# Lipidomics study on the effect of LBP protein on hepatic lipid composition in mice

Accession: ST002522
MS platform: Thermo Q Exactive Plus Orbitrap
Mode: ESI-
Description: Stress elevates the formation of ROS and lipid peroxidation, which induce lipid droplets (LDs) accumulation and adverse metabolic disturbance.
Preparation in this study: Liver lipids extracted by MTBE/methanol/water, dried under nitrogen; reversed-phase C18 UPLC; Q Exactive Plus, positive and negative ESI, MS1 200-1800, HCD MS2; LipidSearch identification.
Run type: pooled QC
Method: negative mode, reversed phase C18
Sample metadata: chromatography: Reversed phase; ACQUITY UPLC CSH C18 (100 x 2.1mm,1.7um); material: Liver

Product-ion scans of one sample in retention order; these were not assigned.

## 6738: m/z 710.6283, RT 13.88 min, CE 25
87.007;3 88.986;5 89.023;100 106.979;3 226.195;3 340.287;3 591.278;3 596.811;3 664.635;4

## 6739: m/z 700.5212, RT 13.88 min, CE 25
78.917;100 96.109;2 107.844;2 276.891;2 467.373;2 653.627;3 654.615;5 678.588;3

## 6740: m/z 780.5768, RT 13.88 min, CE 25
77.014;8 100.932;13 112.985;8 115.919;87 126.903;100 158.974;69

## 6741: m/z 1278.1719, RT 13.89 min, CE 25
84.434;83 87.333;81 116.915;80 174.635;100 231.481;99

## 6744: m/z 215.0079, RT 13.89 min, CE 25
214.959;1 215.008;100 215.056;1

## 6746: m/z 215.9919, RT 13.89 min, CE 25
144.007;2 215.992;100

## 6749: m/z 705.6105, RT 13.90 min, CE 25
84.007;100 110.931;14 210.162;17 227.260;44 233.212;16 280.962;18 459.102;16 635.252;17

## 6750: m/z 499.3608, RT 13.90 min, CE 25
125.095;95 158.975;13 187.096;34 226.963;11 229.245;10 243.122;36 255.230;100 261.132;44 294.884;12 499.361;47

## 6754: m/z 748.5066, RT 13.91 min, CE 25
126.903;100

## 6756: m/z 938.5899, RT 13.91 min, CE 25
126.903;100

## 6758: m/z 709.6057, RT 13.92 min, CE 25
78.880;62 87.007;93 192.188;85 300.905;100

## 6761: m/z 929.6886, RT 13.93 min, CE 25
112.984;100 168.043;4 188.069;4 231.168;6 314.677;4 523.956;4 801.672;20 803.341;4 872.851;4

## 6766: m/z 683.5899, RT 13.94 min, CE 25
183.946;81 203.059;71 240.069;72 403.000;63 627.631;100

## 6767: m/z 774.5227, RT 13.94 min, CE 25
126.903;100

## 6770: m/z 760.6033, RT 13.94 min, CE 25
85.009;3 112.984;100 126.903;7 139.004;4 226.750;9 246.968;3 599.523;3

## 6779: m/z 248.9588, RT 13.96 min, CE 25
112.984;100 136.908;2 180.911;8

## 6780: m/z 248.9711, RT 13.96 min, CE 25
112.984;100 136.908;2 180.911;9 248.971;99

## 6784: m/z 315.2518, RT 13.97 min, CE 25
112.984;5 135.016;2 144.881;2 154.804;2 178.898;3 178.957;3 205.150;2 246.883;3 246.944;4 315.252;100

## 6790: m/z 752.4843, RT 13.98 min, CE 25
126.903;100

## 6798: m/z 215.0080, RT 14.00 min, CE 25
214.958;1 215.008;100 215.056;1 215.127;1

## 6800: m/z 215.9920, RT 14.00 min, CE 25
144.007;2 215.992;100

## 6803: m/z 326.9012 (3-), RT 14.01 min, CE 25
87.647;4 94.956;3 102.947;17 112.984;4 122.949;4 146.900;5 146.937;100 174.954;6 190.926;95 301.542;11

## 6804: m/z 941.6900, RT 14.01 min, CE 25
110.926;3 112.984;100 148.924;3 333.210;3 367.453;4 370.881;3 545.539;4 813.681;17

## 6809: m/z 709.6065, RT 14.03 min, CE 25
126.214;39 190.577;32 193.644;29 300.902;32 301.539;100 330.538;36

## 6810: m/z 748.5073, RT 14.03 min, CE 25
126.903;100 199.226;2 222.281;2 230.287;3 468.706;3

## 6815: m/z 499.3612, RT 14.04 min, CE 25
110.937;8 125.095;90 126.904;9 187.096;49 243.122;37 255.231;100 261.132;45 294.887;10 459.686;8 499.365;40

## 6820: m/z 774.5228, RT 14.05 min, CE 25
85.797;2 87.254;2 126.903;100 301.538;4

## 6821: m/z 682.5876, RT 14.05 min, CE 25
75.708;69 75.714;75 93.229;74 105.090;75 109.973;86 125.176;67 135.657;78 144.891;100 145.459;79

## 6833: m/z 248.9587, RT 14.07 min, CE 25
112.984;100 180.911;5

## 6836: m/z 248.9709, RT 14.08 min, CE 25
112.984;100 180.911;5 248.971;83

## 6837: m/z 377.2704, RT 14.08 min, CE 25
76.019;58 104.952;94 156.812;53 240.928;100

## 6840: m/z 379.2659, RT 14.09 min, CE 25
146.960;4 174.954;100 242.941;11

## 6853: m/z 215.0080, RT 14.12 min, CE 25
214.958;1 215.008;100

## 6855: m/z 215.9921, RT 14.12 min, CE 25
144.007;2 215.992;100

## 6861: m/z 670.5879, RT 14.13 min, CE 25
80.851;57 92.162;60 216.597;71 224.558;67 229.379;85 301.533;100 401.667;66 408.281;66 624.611;95

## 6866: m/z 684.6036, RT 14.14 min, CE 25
112.984;46 127.149;46 151.077;44 438.249;50 522.595;62 606.537;48 684.600;100

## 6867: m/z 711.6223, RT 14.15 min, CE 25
155.038;58 184.858;76 257.255;82 406.357;59 665.625;100

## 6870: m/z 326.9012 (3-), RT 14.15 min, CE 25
102.947;17 112.984;6 146.899;6 146.937;100 174.954;4 177.549;3 190.926;88 258.918;4 301.521;7 502.656;4

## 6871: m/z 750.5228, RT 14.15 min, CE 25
126.903;100

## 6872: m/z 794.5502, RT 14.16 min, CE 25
126.903;100 144.892;4 158.974;4 188.219;4 219.063;4 303.228;5 359.914;4 746.019;4 764.569;6 779.592;45

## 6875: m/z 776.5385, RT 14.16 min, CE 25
126.903;100

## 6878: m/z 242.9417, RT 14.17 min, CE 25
146.959;26 174.954;100

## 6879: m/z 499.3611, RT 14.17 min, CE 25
125.095;93 158.977;21 174.955;13 187.096;55 226.964;21 243.121;57 255.231;100 261.131;45 294.885;21 499.364;44

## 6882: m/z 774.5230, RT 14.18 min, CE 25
79.693;4 87.650;4 126.903;100 131.266;4 182.756;4 197.208;4 229.439;5 338.506;4

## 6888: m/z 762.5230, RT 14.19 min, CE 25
126.903;100

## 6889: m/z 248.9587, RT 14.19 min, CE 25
112.984;100 136.908;2 180.911;7

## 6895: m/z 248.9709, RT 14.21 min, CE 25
112.984;100 154.972;2 180.911;8 248.971;72

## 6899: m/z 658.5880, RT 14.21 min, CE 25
80.111;49 82.980;49 112.984;60 296.347;45 403.792;53 480.297;70 612.386;62 652.188;50 658.584;100

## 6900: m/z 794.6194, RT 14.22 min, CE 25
81.873;3 126.903;46 158.974;3 219.064;6 229.286;2 299.149;3 654.160;3 764.568;10 779.594;100 794.617;54

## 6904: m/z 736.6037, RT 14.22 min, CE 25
110.929;6 112.984;100 226.770;16 242.173;4 313.016;5 449.254;4 508.555;6 553.216;5

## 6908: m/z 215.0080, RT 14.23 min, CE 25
214.959;1 215.008;100 215.047;1 215.056;1

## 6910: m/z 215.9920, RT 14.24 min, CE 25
144.007;2 215.991;100

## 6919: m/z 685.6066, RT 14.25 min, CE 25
119.104;77 236.183;90 488.087;92 640.689;100

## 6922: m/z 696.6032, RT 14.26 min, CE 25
182.167;74 211.861;63 224.984;72 228.186;100 228.208;91

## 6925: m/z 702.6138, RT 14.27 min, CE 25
78.917;42 172.079;20 208.868;20 217.011;21 256.815;20 430.858;21 521.394;23 524.640;21 666.636;26 702.609;100

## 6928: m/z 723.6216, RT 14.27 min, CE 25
86.955;74 169.151;100 257.926;84 538.198;92

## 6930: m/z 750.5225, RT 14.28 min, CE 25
126.903;100

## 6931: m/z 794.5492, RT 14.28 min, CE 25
126.903;100 779.595;4

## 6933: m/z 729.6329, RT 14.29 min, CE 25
187.968;75 201.157;84 277.732;100 358.811;88 599.600;88

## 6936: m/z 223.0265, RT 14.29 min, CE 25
90.094;2 136.983;2 154.896;2 154.994;4 179.070;2 223.026;100

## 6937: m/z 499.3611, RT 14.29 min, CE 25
125.095;100 158.976;27 174.953;12 187.096;51 226.964;25 243.122;43 255.231;96 261.132;48 294.884;18 499.364;36

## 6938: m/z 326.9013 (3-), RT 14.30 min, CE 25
102.947;19 146.899;5 146.937;100 190.926;83 227.525;8 258.919;5 280.854;5 301.535;8 461.085;3 711.975;4

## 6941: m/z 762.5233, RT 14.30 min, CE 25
126.903;100

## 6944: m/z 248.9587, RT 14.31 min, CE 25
112.984;100 136.908;2 180.911;7 180.971;2

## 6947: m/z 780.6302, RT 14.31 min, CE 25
103.918;6 112.984;100 126.904;7 168.029;7 185.947;10 481.473;8 496.302;11 544.263;7 734.526;17 762.490;8

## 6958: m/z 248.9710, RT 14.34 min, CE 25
112.984;100 180.911;9 248.971;64

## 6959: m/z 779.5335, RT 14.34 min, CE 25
87.924;20 103.918;41 123.945;9 159.932;14 177.955;10 455.307;12 495.297;32 719.515;15 733.529;57 779.530;100

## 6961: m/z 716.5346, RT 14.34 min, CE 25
78.917;14 80.915;100 148.029;3 192.222;3 281.247;5 520.997;2 716.540;3

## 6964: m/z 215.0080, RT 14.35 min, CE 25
214.959;1 214.968;1 215.008;100 215.047;1 215.057;1

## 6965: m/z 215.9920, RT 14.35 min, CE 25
144.007;2 215.991;100

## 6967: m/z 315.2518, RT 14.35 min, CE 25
112.984;5 134.913;1 178.895;2 178.954;5 246.886;2 246.943;3 287.221;2 313.235;2 315.252;100

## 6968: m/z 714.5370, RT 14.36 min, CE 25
78.917;100 213.224;2 279.230;4 411.405;5 423.402;5 667.647;6 668.643;27 690.939;3

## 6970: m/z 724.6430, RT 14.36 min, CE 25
88.986;6 89.023;100 112.984;15 174.897;4 248.958;13 279.288;5 384.870;6

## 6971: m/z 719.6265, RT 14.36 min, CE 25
84.007;100 168.027;19 174.954;66 242.941;99 310.930;24 383.258;27 403.091;25 544.008;26 634.611;36

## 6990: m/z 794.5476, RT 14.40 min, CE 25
115.919;6 126.903;100 158.974;5 662.988;2 779.592;4

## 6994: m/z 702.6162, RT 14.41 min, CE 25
349.225;100 349.402;96 610.558;86 629.059;87

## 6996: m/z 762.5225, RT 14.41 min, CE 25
126.903;100

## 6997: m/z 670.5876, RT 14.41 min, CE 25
117.496;60 126.207;60 162.242;66 191.715;68 229.262;100 624.625;81 670.588;82

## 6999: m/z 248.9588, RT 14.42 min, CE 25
112.984;100 136.909;2 180.911;7

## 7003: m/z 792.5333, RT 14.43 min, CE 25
97.042;3 126.903;100 231.074;3 310.791;3 522.928;3

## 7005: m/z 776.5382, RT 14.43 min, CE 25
104.913;5 112.984;6 126.903;100 183.798;4 301.792;4

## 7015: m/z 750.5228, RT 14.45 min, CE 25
95.925;3 107.127;4 126.903;100 230.024;5 279.061;4 589.402;4 627.708;4

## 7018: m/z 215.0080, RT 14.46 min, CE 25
215.008;100 215.047;1 215.057;1

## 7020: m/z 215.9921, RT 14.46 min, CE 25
144.007;2 157.862;1 215.992;100

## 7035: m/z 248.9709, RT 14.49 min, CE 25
112.984;100 136.908;2 154.972;4 180.911;5 248.971;77

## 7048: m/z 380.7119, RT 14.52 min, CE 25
126.903;100 226.788;10 244.887;13 380.712;64

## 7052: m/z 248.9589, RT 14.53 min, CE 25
112.984;100 136.908;3 180.911;6

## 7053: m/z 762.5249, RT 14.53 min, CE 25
83.109;3 102.042;3 110.930;3 126.903;100 143.969;3 255.231;8 327.230;6 333.293;2 363.286;3 401.830;3

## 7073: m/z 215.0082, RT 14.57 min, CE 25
214.958;1 215.008;100

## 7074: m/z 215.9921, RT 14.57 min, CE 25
144.007;2 157.861;1 215.992;100

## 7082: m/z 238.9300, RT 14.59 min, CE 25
96.958;3 102.955;100 112.984;8 126.903;9 170.882;3 171.011;6 175.913;3 195.100;4 195.137;7 223.026;7

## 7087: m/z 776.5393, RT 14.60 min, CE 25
126.903;100

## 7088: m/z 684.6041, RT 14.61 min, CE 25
79.903;72 80.025;79 162.042;70 486.692;100 684.610;90

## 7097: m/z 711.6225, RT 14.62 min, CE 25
229.279;100 239.235;48 253.298;50 310.153;61 319.376;57 374.098;49

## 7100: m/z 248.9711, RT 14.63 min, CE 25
112.984;100 136.908;4 180.911;7 248.971;50

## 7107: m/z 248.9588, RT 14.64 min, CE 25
112.984;100 136.908;3 180.911;9

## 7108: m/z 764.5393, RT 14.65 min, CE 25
112.984;4 126.903;100

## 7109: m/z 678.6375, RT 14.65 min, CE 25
77.346;63 108.557;55 172.702;58 301.552;100 630.312;64

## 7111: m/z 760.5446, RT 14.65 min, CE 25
76.062;5 110.923;7 126.903;100 448.693;6 544.429;7 579.490;7

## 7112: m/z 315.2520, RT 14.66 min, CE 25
112.984;5 145.083;2 173.169;2 178.896;3 178.956;4 246.884;3 246.942;3 287.221;3 297.242;3 315.252;100
